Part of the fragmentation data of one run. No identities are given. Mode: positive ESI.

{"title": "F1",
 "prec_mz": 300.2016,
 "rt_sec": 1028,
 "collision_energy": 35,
 "mz": [254.065,258.881,276.862,282.338,283.196,284.134,285.131,291.021],
 "rel": [4.2,22.7,9.4,10.2,100.0,5.2,5.0,8.5]}

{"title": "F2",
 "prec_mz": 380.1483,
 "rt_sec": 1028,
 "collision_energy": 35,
 "mz": [308.121,311.952,348.105],
 "rel": [5.0,100.0,25.1]}

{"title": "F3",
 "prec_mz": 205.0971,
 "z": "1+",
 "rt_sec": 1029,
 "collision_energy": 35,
 "mz": [188.067],
 "rel": [100.0]}

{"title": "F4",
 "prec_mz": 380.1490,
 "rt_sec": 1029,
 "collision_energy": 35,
 "mz": [308.150,311.933,348.072],
 "rel": [7.7,100.0,32.5]}

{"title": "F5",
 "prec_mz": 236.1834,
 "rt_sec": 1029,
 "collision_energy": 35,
 "mz": [86.102,151.143,166.132],
 "rel": [85.5,9.2,100.0]}

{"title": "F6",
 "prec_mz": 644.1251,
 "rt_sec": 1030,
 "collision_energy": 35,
 "mz": [219.161,348.119,625.270],
 "rel": [7.4,100.0,5.7]}

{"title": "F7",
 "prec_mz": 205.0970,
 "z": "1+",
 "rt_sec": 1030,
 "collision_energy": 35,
 "mz": [188.069],
 "rel": [100.0]}

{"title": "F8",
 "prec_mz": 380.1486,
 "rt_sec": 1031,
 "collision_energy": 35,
 "mz": [308.139,311.925,348.141],
 "rel": [7.4,100.0,39.2]}

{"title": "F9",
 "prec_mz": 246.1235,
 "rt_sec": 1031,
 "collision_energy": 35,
 "mz": [172.131,200.201,202.089,203.036,204.031,205.048,206.868,222.958,227.956],
 "rel": [4.2,12.3,4.1,10.3,12.6,100.0,10.8,15.2,10.7]}

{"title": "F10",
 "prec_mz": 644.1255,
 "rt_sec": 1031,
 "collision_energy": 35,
 "mz": [219.180,348.116,520.057,625.324],
 "rel": [8.7,100.0,6.8,12.5]}

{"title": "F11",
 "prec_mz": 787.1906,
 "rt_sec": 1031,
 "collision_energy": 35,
 "mz": [287.115,318.376,462.990,476.053,573.068,608.156,609.388,624.990,653.138,706.283,758.383,759.527,768.877,778.843],
 "rel": [38.5,8.7,100.0,5.5,9.4,7.3,5.1,35.1,8.7,12.8,11.0,6.6,4.1,7.5]}

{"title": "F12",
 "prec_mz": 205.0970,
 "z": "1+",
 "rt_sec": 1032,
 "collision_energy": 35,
 "mz": [188.089],
 "rel": [100.0]}

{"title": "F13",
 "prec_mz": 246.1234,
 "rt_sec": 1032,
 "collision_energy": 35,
 "mz": [200.107,202.126,203.015,204.087,205.061,207.043,217.938,222.862,227.943],
 "rel": [5.7,4.4,9.0,16.3,100.0,6.3,10.0,13.0,7.3]}

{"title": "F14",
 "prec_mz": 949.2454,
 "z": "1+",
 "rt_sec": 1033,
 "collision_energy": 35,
 "mz": [287.232,329.072,445.218,463.194,558.902,624.941,698.471,721.256,787.069,837.282,846.273,865.702,904.304,930.624],
 "rel": [83.7,72.6,30.5,100.0,54.3,58.4,70.8,58.8,51.8,53.5,73.5,28.6,66.4,77.2]}

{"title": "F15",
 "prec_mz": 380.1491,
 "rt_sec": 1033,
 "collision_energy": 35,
 "mz": [308.172,311.937,348.089],
 "rel": [5.6,100.0,24.5]}

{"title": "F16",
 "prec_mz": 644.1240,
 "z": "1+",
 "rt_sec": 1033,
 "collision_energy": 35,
 "mz": [219.161,305.909,348.044,520.042,625.306,626.433],
 "rel": [6.5,4.5,100.0,7.4,9.3,6.3]}

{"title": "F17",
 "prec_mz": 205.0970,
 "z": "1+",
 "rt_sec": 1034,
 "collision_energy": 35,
 "mz": [188.053],
 "rel": [100.0]}

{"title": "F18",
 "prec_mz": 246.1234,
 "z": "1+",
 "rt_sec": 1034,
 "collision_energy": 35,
 "mz": [200.069,202.075,202.982,203.930,204.920,206.930,217.882,222.954,228.060],
 "rel": [4.8,6.6,13.4,23.1,100.0,6.1,10.1,19.6,14.6]}

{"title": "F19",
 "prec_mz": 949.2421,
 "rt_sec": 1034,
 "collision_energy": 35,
 "mz": [462.943,551.380,592.221,615.274,691.421,730.391,745.194,771.043,829.970,833.385,837.068,838.675,847.292,904.178],
 "rel": [100.0,83.2,34.1,34.4,42.8,32.0,53.1,27.7,60.8,43.5,54.6,36.6,67.8,43.1]}

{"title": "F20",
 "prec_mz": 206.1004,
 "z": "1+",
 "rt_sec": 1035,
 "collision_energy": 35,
 "mz": [189.035],
 "rel": [100.0]}

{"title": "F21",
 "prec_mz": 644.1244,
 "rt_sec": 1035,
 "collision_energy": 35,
 "mz": [219.152,348.209,396.167,625.349,626.221],
 "rel": [9.8,100.0,4.9,9.3,6.1]}

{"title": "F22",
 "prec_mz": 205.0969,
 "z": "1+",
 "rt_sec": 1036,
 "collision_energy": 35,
 "mz": [188.090],
 "rel": [100.0]}

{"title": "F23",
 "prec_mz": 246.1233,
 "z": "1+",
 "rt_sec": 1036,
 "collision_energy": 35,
 "mz": [172.046,200.245,202.058,203.025,204.017,204.969,206.794,218.106,222.949,228.000,231.096,237.091],
 "rel": [5.1,6.2,7.3,12.2,19.8,100.0,8.3,6.0,17.0,12.6,4.4,4.4]}

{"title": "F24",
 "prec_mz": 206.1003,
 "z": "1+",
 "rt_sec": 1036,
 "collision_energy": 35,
 "mz": [189.041],
 "rel": [100.0]}

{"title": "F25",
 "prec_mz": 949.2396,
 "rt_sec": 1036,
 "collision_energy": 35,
 "mz": [383.192,510.967,547.073,583.592,732.776,745.243,764.018,765.996,786.774,844.640,845.868,859.796,893.199,902.749],
 "rel": [76.0,11.8,31.3,38.4,11.1,21.2,9.9,19.0,22.5,100.0,76.9,60.8,15.1,15.8]}

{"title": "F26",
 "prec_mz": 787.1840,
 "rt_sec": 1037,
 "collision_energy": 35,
 "mz": [287.219,325.322,392.402,463.008,523.029,582.713,608.753,620.145,624.069,624.921,672.675,682.747,694.742,754.371],
 "rel": [41.6,10.1,9.6,100.0,7.9,20.3,16.4,18.4,11.6,7.5,9.1,9.7,25.8,7.3]}

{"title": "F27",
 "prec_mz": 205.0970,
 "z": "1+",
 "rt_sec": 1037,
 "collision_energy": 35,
 "mz": [188.088],
 "rel": [100.0]}

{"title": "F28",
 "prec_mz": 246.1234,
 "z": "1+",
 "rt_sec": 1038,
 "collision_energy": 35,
 "mz": [172.099,199.860,200.839,201.998,203.011,203.977,205.023,206.966,217.881,222.884,227.854],
 "rel": [4.4,4.3,4.3,7.5,13.4,22.8,100.0,6.7,14.1,18.3,12.6]}

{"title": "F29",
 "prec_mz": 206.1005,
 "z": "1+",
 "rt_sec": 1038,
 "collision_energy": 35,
 "mz": [188.261,189.096],
 "rel": [5.2,100.0]}

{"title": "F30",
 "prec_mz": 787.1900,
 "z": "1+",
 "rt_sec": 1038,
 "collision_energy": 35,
 "mz": [287.073,329.131,463.069,582.171,607.715,620.115,620.962,624.990,636.310,698.741,754.027,755.230,768.494,777.398],
 "rel": [20.1,4.6,100.0,6.1,6.2,7.9,8.0,12.5,7.9,4.9,16.7,6.7,6.0,5.6]}

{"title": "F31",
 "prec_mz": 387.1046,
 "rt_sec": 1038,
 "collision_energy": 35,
 "mz": [188.142,205.047,351.018,354.058,356.037,368.937,371.891],
 "rel": [34.0,100.0,13.3,12.8,8.9,12.9,17.6]}

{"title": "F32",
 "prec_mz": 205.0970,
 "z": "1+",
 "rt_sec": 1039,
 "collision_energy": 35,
 "mz": [188.075],
 "rel": [100.0]}

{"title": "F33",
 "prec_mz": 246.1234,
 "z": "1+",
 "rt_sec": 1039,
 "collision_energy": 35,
 "mz": [200.080,202.035,202.874,204.001,204.986,217.187,218.187,222.891,228.195,231.104],
 "rel": [9.4,4.3,7.5,31.6,100.0,5.0,8.0,23.0,8.4,5.1]}

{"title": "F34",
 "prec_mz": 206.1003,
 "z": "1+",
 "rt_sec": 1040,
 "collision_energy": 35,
 "mz": [188.260,189.109],
 "rel": [6.1,100.0]}

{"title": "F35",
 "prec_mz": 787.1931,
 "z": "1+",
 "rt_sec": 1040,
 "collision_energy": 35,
 "mz": [287.087,463.150,624.968,685.662,764.281],
 "rel": [20.4,100.0,6.3,5.1,4.2]}

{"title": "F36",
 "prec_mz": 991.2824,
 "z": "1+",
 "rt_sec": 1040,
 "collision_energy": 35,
 "mz": [463.312,611.392,615.231,630.158,665.397,728.705,750.007,751.048,786.623,882.839,909.619,941.624,945.041,972.710],
 "rel": [24.6,100.0,17.8,21.0,41.6,27.7,27.4,18.2,20.6,13.9,41.7,38.2,42.3,13.0]}

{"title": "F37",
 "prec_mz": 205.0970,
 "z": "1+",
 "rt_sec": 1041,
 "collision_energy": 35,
 "mz": [188.074],
 "rel": [100.0]}

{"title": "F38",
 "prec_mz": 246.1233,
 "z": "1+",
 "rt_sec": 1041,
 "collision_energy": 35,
 "mz": [202.919,204.018,205.004,206.962,218.077,218.903,222.906,225.230,236.740],
 "rel": [7.6,14.9,100.0,8.0,6.4,5.9,16.7,4.9,5.8]}

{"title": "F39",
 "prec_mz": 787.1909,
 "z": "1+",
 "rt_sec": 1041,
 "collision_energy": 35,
 "mz": [287.067,448.935,463.136,611.110,624.865],
 "rel": [41.0,5.1,100.0,4.4,18.7]}

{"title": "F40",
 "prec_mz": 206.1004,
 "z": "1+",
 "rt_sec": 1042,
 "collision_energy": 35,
 "mz": [189.070],
 "rel": [100.0]}

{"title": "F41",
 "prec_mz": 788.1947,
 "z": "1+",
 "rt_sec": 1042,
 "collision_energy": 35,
 "mz": [287.069,288.250,448.978,463.128,464.118,611.252,615.747,630.108,638.323,655.084,698.470,707.025,747.435,749.850],
 "rel": [24.3,31.5,13.3,69.5,100.0,10.0,7.2,6.1,6.7,10.6,6.0,10.2,18.9,12.1]}

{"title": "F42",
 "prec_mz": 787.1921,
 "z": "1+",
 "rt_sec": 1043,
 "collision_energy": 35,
 "mz": [287.089,463.096,625.152],
 "rel": [37.7,100.0,10.9]}

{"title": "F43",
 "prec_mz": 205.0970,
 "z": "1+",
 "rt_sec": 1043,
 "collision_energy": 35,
 "mz": [188.085],
 "rel": [100.0]}

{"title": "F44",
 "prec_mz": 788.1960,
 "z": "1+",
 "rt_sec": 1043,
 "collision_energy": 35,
 "mz": [287.071,288.163,376.951,382.943,463.136,464.185,488.043,626.350,639.138,741.520,761.501,769.771,776.022,779.699],
 "rel": [38.5,15.2,4.8,6.7,99.5,100.0,5.8,17.0,5.0,11.1,7.1,7.4,6.4,4.3]}

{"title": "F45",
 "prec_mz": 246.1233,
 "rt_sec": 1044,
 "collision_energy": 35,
 "mz": [171.979,202.980,203.933,204.964,206.917,222.868,228.094],
 "rel": [5.1,9.7,18.2,100.0,7.2,16.1,5.1]}

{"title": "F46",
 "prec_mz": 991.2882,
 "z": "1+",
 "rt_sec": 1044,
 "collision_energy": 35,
 "mz": [463.232,490.398,491.135,502.760,652.407,667.062,723.521,786.993,806.448,840.536,898.914,900.463,945.045,973.203],
 "rel": [64.1,41.8,22.6,33.0,51.2,27.8,100.0,81.3,72.2,82.1,51.1,26.8,22.1,35.0]}

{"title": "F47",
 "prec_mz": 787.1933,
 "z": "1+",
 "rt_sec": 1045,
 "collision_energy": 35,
 "mz": [287.166,463.072,624.943],
 "rel": [48.4,100.0,15.5]}

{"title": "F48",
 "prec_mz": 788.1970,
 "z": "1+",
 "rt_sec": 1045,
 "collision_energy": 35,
 "mz": [287.154,449.146,463.035,464.197,624.970],
 "rel": [29.4,4.9,100.0,4.6,14.5]}

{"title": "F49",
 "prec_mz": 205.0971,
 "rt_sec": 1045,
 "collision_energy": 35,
 "mz": [188.078],
 "rel": [100.0]}

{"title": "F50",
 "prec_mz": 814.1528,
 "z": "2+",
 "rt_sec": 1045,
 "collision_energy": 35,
 "mz": [287.077,463.076,503.113,624.911,664.271,665.093,679.000,786.817,840.164,840.968,1164.909],
 "rel": [23.9,100.0,8.3,5.8,8.0,19.9,4.0,14.0,13.5,49.7,5.3]}

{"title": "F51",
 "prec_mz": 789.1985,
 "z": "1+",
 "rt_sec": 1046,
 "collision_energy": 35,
 "mz": [253.265,288.039,289.194,450.896,463.314,464.107,465.049,508.439,577.295,579.895,623.701,627.219,661.400,771.353],
 "rel": [8.5,36.7,49.3,14.4,36.7,31.5,100.0,15.8,8.5,16.2,7.6,4.8,14.7,16.2]}

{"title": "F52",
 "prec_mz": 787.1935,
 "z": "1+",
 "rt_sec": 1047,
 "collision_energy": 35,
 "mz": [287.123,462.997,610.738,624.940],
 "rel": [26.3,100.0,9.6,29.2]}

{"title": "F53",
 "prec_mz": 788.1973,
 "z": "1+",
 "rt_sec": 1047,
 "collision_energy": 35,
 "mz": [287.084,463.044,624.929],
 "rel": [28.3,100.0,12.9]}

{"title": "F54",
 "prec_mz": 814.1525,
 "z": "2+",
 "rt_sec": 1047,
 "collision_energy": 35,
 "mz": [287.052,463.076,503.047,624.885,664.146,665.075,786.671,840.391,841.159,1164.752,1302.895],
 "rel": [23.4,100.0,8.5,5.8,6.8,22.0,15.2,18.3,40.2,6.8,4.4]}

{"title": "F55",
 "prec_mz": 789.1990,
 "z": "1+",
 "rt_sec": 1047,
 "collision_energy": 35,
 "mz": [287.189,288.144,289.220,330.386,375.208,463.019,464.684,468.448,554.196,577.284,625.688,626.957,709.480,729.824],
 "rel": [22.8,41.0,9.1,9.4,21.0,5.1,100.0,6.0,4.8,5.1,32.0,13.5,14.3,24.3]}

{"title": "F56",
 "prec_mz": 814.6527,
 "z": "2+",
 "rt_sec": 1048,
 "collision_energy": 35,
 "mz": [287.186,463.066,464.023,503.043,624.912,664.950,786.842,840.927,841.997,1164.843],
 "rel": [23.8,100.0,8.7,10.3,5.5,30.3,15.0,62.1,11.7,4.1]}

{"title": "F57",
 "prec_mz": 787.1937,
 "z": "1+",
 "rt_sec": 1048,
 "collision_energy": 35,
 "mz": [287.123,431.253,463.062,504.962,611.351,624.854,625.464,769.143],
 "rel": [22.1,8.8,100.0,4.0,6.8,28.1,4.0,4.3]}

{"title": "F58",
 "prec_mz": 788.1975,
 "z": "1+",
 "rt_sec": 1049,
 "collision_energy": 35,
 "mz": [287.116,463.113,624.879],
 "rel": [32.4,100.0,12.3]}

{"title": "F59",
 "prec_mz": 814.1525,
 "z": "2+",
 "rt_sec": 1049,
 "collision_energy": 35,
 "mz": [287.109,463.113,464.072,503.111,625.034,664.222,665.048,786.751,839.001,840.190,840.988,1164.976,1302.783],
 "rel": [21.4,100.0,4.1,7.6,5.3,6.8,21.1,13.1,5.5,9.1,48.7,5.0,5.3]}

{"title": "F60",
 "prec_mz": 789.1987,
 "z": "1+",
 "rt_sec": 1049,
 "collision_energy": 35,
 "mz": [289.115,329.069,387.195,451.336,463.312,464.044,465.056,485.911,528.627,559.242,602.394,626.594,714.674,737.000],
 "rel": [24.1,45.1,24.0,25.7,67.0,67.0,91.4,27.1,18.2,29.9,37.1,100.0,50.6,46.1]}

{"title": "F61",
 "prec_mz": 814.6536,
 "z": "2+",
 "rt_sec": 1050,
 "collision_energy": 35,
 "mz": [287.153,463.070,464.135,503.110,625.077,664.917,786.734,840.153,841.036,842.079,1164.849,1302.897],
 "rel": [26.1,100.0,9.9,8.7,5.8,26.8,15.8,10.8,63.0,10.3,4.9,4.5]}

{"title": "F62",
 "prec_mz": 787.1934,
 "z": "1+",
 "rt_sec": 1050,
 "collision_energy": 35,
 "mz": [287.109,328.887,431.225,449.002,463.143,625.096],
 "rel": [30.8,4.3,5.6,6.7,100.0,15.3]}

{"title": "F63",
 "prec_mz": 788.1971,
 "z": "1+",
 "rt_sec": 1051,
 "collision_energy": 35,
 "mz": [287.129,463.048,624.973],
 "rel": [29.2,100.0,12.8]}

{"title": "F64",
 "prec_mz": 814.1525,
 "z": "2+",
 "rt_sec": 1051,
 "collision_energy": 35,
 "mz": [287.188,463.101,464.164,503.147,624.936,664.211,665.017,786.827,840.229,841.043,1164.719,1302.774],
 "rel": [23.5,100.0,5.3,8.9,4.3,7.7,23.6,12.1,15.1,46.3,5.2,5.3]}

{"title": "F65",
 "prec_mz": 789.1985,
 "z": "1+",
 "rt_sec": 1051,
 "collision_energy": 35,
 "mz": [287.103,288.343,289.307,432.152,463.909,465.030,511.594,538.644,626.791,638.396,656.001,717.268,737.400,757.202],
 "rel": [48.6,31.1,24.7,51.2,48.5,100.0,21.4,28.3,35.4,19.4,24.1,21.1,28.8,40.5]}

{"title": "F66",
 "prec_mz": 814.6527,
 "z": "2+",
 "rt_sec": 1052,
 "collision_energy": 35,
 "mz": [287.062,463.086,464.083,503.064,625.058,664.259,665.051,786.758,840.898,842.017,1164.724,1302.823],
 "rel": [21.2,100.0,9.2,10.3,5.4,6.6,24.5,17.7,63.1,10.4,7.3,5.9]}

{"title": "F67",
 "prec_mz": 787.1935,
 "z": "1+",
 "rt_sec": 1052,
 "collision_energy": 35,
 "mz": [287.051,431.240,462.983,607.104,625.040],
 "rel": [43.9,4.2,100.0,4.2,14.7]}

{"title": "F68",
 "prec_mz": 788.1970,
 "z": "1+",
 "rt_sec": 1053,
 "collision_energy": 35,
 "mz": [287.022,288.090,463.018,464.135,544.362,604.426,607.014,608.037,611.241,626.012,713.052,756.488,758.330,770.290],
 "rel": [24.6,14.8,60.4,100.0,8.4,5.6,4.9,9.2,7.3,19.3,5.4,6.0,5.1,5.7]}

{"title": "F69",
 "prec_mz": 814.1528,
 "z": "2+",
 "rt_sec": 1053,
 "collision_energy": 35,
 "mz": [287.107,463.083,503.109,624.982,664.148,665.052,786.874,838.942,840.117,841.085,1164.874,1302.812],
 "rel": [24.1,100.0,9.8,4.7,9.8,23.3,13.3,4.7,15.5,49.8,4.2,4.9]}

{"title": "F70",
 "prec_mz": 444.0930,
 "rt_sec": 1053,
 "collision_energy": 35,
 "mz": [219.092,314.989,348.082,380.056],
 "rel": [15.0,15.8,100.0,31.6]}

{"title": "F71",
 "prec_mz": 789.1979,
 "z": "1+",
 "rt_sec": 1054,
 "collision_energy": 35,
 "mz": [462.750,464.146,465.236,609.005,611.083,624.947,636.455,650.633,687.542,714.868,738.502,771.005,774.511,777.994],
 "rel": [17.4,89.7,100.0,39.8,18.6,21.9,38.8,34.7,20.3,21.4,37.8,72.8,48.1,17.7]}

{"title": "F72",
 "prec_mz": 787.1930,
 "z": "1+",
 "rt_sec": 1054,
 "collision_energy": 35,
 "mz": [287.129,329.165,463.122,624.686],
 "rel": [25.9,4.4,100.0,11.6]}

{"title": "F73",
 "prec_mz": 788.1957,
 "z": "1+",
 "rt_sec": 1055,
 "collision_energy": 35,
 "mz": [288.097,402.015,448.980,463.060,464.138,467.255,503.510,523.483,614.890,625.283,626.064,637.375,680.588,708.055],
 "rel": [14.9,11.6,11.0,57.9,100.0,9.0,10.4,11.6,16.5,21.3,10.2,13.0,16.5,10.2]}

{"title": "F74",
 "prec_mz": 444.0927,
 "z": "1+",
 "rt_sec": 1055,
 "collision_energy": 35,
 "mz": [219.201,251.140,314.907,348.069,380.130],
 "rel": [14.9,4.1,13.9,100.0,26.3]}

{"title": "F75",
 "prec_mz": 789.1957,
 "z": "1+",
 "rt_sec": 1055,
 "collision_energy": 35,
 "mz": [287.052,288.155,289.185,463.249,464.022,465.082,549.015,623.379,627.062,637.140,666.530,766.939,768.281,770.594],
 "rel": [27.3,16.1,42.7,46.8,100.0,86.6,14.0,16.8,27.2,20.5,20.1,17.4,31.5,31.7]}

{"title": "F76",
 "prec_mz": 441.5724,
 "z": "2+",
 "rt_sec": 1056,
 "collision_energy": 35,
 "mz": [173.124,213.088,301.157,395.009,396.935,397.912,400.102,403.541,423.206,424.450,425.227,426.455,427.100,431.594],
 "rel": [9.0,47.9,9.3,28.6,9.9,11.2,11.8,20.2,100.0,24.8,20.3,19.8,13.3,13.6]}

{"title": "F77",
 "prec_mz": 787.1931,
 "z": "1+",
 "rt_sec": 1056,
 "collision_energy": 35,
 "mz": [287.106,463.098,606.935,624.861],
 "rel": [38.3,100.0,4.5,13.3]}

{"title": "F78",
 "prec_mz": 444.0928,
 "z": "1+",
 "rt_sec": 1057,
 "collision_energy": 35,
 "mz": [219.128,251.053,314.999,348.135,380.070],
 "rel": [14.4,4.6,12.2,100.0,24.3]}

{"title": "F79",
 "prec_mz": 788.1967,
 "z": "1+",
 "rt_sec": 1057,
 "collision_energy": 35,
 "mz": [287.016,287.818,463.060,464.110,535.255,538.856,576.864,595.661,624.705,626.283,701.664,714.680,724.438,769.086],
 "rel": [29.1,28.9,100.0,30.4,20.6,21.9,17.0,10.6,36.4,25.6,13.7,31.8,17.4,16.2]}

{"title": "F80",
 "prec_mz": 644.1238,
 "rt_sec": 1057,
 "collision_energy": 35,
 "mz": [219.164,348.165,412.001,625.421],
 "rel": [8.4,100.0,4.0,6.4]}

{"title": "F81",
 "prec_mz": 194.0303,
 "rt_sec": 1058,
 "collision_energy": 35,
 "mz": [104.992,108.056,118.044,128.060,131.089,147.973,153.065,158.930,160.068,176.011,176.828],
 "rel": [100.0,7.6,9.9,18.7,73.4,10.5,4.2,14.1,11.1,8.0,70.9]}

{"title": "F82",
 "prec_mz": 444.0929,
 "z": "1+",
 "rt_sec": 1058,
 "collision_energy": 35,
 "mz": [219.095,315.001,348.090,380.112],
 "rel": [12.5,12.2,100.0,21.2]}

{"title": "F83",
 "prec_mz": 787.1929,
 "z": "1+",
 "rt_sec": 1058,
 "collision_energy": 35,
 "mz": [287.164,463.047,606.832,611.566,624.787,625.424],
 "rel": [49.1,100.0,4.1,6.9,10.7,4.1]}

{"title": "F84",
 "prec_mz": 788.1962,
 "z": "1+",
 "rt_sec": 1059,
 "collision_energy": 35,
 "mz": [287.146,360.297,371.006,407.668,463.011,464.193,484.131,491.659,634.118,657.416,707.994,754.616,756.686,761.867],
 "rel": [42.9,12.0,12.8,11.2,100.0,32.4,15.2,15.4,10.8,11.9,16.6,14.9,15.5,20.7]}

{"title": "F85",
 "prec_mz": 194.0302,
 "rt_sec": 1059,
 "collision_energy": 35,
 "mz": [105.028,108.115,118.103,128.150,131.000,148.107,153.022,159.005,160.141,166.106,175.918,176.846],
 "rel": [100.0,6.5,9.8,22.0,71.7,10.8,5.5,17.9,11.7,5.0,10.7,86.2]}

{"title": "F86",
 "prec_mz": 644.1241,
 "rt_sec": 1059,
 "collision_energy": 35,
 "mz": [219.062,348.110,412.086,515.062,625.448,626.269],
 "rel": [8.6,100.0,8.4,8.8,7.1,6.2]}

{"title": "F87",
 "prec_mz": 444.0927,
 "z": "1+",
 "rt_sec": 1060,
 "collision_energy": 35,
 "mz": [219.192,314.946,348.099,380.140],
 "rel": [9.2,8.0,100.0,12.4]}

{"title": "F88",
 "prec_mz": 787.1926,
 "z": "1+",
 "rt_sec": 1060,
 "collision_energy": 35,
 "mz": [287.201,463.109,620.969,624.728,625.369,632.089,639.276,701.035,718.217,777.249],
 "rel": [25.8,100.0,4.2,25.3,11.4,4.8,4.9,4.1,5.1,4.2]}

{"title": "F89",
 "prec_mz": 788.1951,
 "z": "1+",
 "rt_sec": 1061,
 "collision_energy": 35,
 "mz": [287.003,395.300,450.220,463.849,464.449,505.881,611.998,625.935,657.638,675.244,727.777,752.008,770.332,778.847],
 "rel": [21.8,14.6,17.5,100.0,14.9,13.8,19.1,15.3,17.9,14.9,14.0,17.1,24.9,39.0]}

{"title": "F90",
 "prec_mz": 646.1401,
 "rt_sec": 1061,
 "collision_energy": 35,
 "mz": [348.096,350.178,380.137,414.220,517.119,627.545],
 "rel": [100.0,4.7,5.2,4.7,5.0,7.6]}

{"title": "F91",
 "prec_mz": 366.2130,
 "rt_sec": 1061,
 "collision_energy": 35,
 "mz": [320.184,321.029,322.229,323.132,329.727,330.377,338.951,348.230,350.827,351.941,357.834],
 "rel": [12.4,7.4,7.3,22.1,4.4,19.6,4.1,76.0,100.0,8.7,6.7]}

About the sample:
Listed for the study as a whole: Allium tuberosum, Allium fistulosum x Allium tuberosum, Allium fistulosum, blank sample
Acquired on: LTQ-FT (Thermo Fisher Scientific)
This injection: cultivar: Nissatonegi; organism: Allium fistulosum; tissue: leaf
Data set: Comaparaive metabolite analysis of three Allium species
